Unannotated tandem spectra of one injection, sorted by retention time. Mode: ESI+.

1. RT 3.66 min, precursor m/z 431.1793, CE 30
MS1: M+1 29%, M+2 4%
184.073, 2 / 297.279, 2 / 415.147, 1 / 416.155, 2 / 431.179, 100

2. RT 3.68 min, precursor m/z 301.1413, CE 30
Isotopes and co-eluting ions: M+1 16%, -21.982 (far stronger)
106.065, 1 / 179.109, 1 / 301.144, 100

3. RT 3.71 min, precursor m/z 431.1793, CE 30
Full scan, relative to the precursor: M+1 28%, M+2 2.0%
184.074, 2 / 415.146, 1 / 416.156, 2 / 431.179, 100

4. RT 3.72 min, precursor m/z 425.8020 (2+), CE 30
81.070, 4 / 86.097, 9 / 95.086, 3 / 107.085, 1 / 109.101, 2 / 119.086, 1 / 121.101, 1 / 125.000, 5 / 133.101, 2 / 147.117, 1 / 175.148, 3 / 179.143, 3 / 184.074, 100 / 185.077, 3 / 331.264, 8 / 333.279, 1 / 387.290, 9 / 388.294, 2 / 389.305, 2 / 425.802, 8 / 667.530, 10 / 668.537, 3

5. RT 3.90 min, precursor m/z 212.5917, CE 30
103.161, 20 / 129.570, 23 / 131.229, 24 / 141.000, 100 / 148.254, 22 / 171.117, 42

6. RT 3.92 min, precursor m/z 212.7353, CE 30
79.308, 100 / 102.813, 75 / 111.242, 93 / 134.953, 85

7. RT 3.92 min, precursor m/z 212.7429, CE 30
70.065, 89 / 70.890, 86 / 112.072, 100

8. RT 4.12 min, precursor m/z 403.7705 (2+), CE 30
79.054, 6 / 81.070, 8 / 93.070, 10 / 95.086, 8 / 107.086, 5 / 109.101, 4 / 119.086, 4 / 121.101, 7 / 135.117, 4 / 166.135, 4 / 179.143, 11 / 203.154, 6 / 247.206, 6 / 261.221, 16 / 304.264, 3 / 331.264, 17 / 333.261, 100 / 333.762, 29 / 349.274, 35 / 350.277, 4 / 405.301, 18 / 665.515, 3

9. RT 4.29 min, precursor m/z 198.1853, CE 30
189.943, 1 / 198.186, 100

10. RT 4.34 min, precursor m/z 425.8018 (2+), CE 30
81.070, 4 / 86.097, 9 / 93.070, 2 / 95.086, 3 / 107.086, 1 / 109.101, 1 / 119.086, 1 / 125.000, 4 / 133.101, 2 / 175.148, 4 / 179.144, 2 / 184.074, 100 / 185.077, 3 / 303.269, 1 / 331.264, 9 / 332.268, 1 / 333.279, 1 / 387.290, 9 / 388.292, 2 / 425.802, 7 / 667.531, 8 / 668.534, 2

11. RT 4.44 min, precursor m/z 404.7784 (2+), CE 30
81.070, 14 / 83.086, 3 / 93.070, 4 / 95.086, 12 / 107.086, 3 / 109.101, 5 / 121.101, 3 / 123.117, 4 / 142.026, 3 / 166.136, 4 / 179.143, 13 / 203.154, 7 / 247.206, 7 / 261.222, 17 / 306.279, 4 / 331.264, 18 / 334.269, 100 / 334.770, 30 / 349.274, 33 / 350.278, 4 / 406.303, 3 / 667.531, 3

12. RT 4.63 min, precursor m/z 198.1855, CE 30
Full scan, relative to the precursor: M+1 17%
83.086, 1 / 97.101, 1 / 198.186, 100

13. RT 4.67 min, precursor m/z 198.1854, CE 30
83.086, 1 / 97.101, 1 / 198.186, 100

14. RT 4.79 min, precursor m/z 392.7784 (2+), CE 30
71.086, 10 / 81.070, 4 / 83.086, 4 / 85.101, 6 / 95.086, 7 / 109.101, 4 / 149.024, 14 / 150.027, 8 / 166.135, 4 / 179.143, 9 / 203.154, 5 / 239.237, 3 / 247.206, 6 / 261.222, 16 / 282.280, 5 / 322.269, 100 / 322.770, 22 / 331.264, 14 / 349.274, 26 / 350.276, 3 / 405.300, 19 / 643.529, 2

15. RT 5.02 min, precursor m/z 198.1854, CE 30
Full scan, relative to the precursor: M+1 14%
83.086, 1 / 97.101, 1 / 198.186, 100

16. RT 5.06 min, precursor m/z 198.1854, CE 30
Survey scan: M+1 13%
83.086, 1 / 198.186, 100

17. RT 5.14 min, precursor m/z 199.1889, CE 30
74.096, 2 / 199.189, 100

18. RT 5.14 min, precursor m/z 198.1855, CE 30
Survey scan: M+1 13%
83.086, 1 / 97.101, 1 / 198.186, 100

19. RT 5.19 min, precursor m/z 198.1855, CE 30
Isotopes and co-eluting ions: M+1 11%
83.086, 1 / 97.101, 1 / 198.186, 100

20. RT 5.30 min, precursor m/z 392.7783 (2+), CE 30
71.086, 11 / 81.070, 4 / 83.086, 4 / 85.101, 6 / 95.086, 8 / 109.101, 4 / 149.024, 14 / 150.027, 7 / 166.136, 4 / 179.143, 9 / 203.154, 6 / 239.237, 3 / 247.206, 6 / 261.222, 15 / 282.279, 4 / 322.269, 100 / 322.770, 27 / 331.264, 16 / 349.274, 27 / 350.278, 3 / 405.300, 19 / 643.531, 3

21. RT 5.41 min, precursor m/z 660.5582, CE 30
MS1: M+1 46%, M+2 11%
304.193, 100 / 304.228, 81 / 396.736, 94 / 501.151, 75

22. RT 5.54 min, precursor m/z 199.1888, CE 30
74.097, 2 / 100.076, 1 / 199.189, 100

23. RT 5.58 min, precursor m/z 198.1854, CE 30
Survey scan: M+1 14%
83.086, 1 / 198.186, 100

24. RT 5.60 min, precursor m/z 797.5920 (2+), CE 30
71.073, 1 / 81.070, 1 / 86.097, 15 / 95.086, 2 / 125.000, 4 / 146.982, 18 / 184.074, 100 / 185.077, 2 / 502.329, 4 / 506.359, 2 / 603.533, 4 / 625.516, 11 / 626.519, 2 / 749.509, 10 / 750.511, 2 / 786.601, 15 / 787.608, 3 / 808.583, 27 / 809.585, 4

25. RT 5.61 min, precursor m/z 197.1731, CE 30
179.107, 1 / 197.173, 100

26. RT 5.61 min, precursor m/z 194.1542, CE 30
98.060, 1 / 104.071, 2 / 135.044, 2 / 194.154, 100

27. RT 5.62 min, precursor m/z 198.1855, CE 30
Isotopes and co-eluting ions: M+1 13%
83.086, 1 / 97.101, 1 / 198.186, 100

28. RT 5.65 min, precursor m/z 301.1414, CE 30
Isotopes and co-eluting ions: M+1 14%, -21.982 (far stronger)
106.065, 2 / 301.143, 100

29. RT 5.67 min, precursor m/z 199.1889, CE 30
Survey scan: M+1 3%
74.097, 2 / 100.076, 1 / 199.189, 100

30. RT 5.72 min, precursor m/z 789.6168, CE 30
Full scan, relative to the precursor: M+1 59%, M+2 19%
184.074, 3 / 185.077, 1 / 186.078, 1 / 789.618, 100

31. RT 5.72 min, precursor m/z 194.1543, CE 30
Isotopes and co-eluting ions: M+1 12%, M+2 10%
98.060, 1 / 104.071, 3 / 129.073, 1 / 135.044, 3 / 194.154, 100

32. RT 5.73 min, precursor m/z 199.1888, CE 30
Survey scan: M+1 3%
74.097, 2 / 83.086, 1 / 199.189, 100

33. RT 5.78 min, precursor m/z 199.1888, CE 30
74.097, 2 / 100.076, 1 / 199.189, 100

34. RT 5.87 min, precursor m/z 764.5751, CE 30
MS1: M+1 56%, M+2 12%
102.128, 100

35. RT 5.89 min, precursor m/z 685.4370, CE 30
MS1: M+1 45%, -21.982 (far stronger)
670.413, 1 / 685.436, 100

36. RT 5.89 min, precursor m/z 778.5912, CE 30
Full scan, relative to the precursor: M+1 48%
74.097, 6 / 116.143, 100 / 184.073, 1

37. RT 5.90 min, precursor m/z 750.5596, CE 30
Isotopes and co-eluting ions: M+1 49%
88.112, 100

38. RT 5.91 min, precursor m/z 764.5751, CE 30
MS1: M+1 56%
102.128, 100

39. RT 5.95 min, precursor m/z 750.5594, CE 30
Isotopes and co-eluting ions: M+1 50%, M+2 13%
88.112, 100

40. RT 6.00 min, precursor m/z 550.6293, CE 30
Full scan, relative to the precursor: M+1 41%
298.347, 3 / 550.629, 100

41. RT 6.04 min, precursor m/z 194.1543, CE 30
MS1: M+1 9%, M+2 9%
98.060, 1 / 104.071, 4 / 129.073, 1 / 135.044, 3 / 194.154, 100

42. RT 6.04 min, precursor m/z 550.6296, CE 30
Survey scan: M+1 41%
298.347, 3 / 550.629, 100

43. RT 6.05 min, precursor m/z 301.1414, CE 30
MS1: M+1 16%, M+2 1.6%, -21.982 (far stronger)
106.065, 1 / 301.143, 100

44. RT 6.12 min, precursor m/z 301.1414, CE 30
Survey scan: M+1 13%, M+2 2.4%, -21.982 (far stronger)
106.065, 1 / 301.143, 100

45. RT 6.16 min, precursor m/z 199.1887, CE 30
74.096, 2 / 199.189, 100

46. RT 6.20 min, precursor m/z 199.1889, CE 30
74.096, 2 / 83.086, 1 / 199.189, 100

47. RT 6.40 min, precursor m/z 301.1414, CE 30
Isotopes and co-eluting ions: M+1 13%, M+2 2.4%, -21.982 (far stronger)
106.065, 1 / 301.143, 100

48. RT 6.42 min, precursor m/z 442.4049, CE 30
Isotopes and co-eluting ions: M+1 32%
110.595, 1 / 442.405, 100

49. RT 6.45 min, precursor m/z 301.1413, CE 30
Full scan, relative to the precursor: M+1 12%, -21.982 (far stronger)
106.066, 1 / 218.069, 1 / 239.888, 1 / 283.131, 1 / 301.143, 100

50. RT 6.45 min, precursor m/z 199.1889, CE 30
74.097, 2 / 100.076, 1 / 199.189, 100

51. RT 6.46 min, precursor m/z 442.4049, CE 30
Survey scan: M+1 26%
427.169, 1 / 442.405, 100

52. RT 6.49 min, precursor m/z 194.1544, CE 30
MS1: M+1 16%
98.060, 2 / 104.071, 3 / 129.073, 1 / 135.044, 3 / 194.154, 100

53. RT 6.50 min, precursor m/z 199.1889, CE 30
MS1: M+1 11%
74.097, 1 / 199.189, 100

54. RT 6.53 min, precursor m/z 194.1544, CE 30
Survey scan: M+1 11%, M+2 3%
98.060, 1 / 104.071, 3 / 129.073, 1 / 135.044, 2 / 194.154, 100

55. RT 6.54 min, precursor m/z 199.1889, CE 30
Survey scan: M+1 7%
74.097, 2 / 199.189, 100

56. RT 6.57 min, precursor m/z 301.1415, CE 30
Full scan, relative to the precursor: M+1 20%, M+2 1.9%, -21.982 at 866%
301.142, 100

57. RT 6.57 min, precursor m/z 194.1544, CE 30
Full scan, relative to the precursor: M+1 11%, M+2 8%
98.060, 1 / 104.071, 4 / 129.073, 1 / 135.044, 3 / 194.154, 100

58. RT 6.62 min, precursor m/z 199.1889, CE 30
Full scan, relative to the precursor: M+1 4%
74.096, 1 / 100.076, 1 / 199.189, 100

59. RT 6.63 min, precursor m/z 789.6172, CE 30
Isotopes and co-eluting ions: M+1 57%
87.731, 3 / 87.738, 1 / 184.075, 1 / 197.394, 1 / 212.680, 1 / 639.553, 1 / 789.616, 100

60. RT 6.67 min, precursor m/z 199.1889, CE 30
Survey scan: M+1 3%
74.096, 2 / 199.189, 100

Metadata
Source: Arabidopsis thaliana
MS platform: Thermo Q Exactive HF hybrid Orbitrap
Material: plant tissue
Method: lipidomics, CSH C18, positive mode
Study: Arabidopsis Nit1 knockout metabolomics
Accession: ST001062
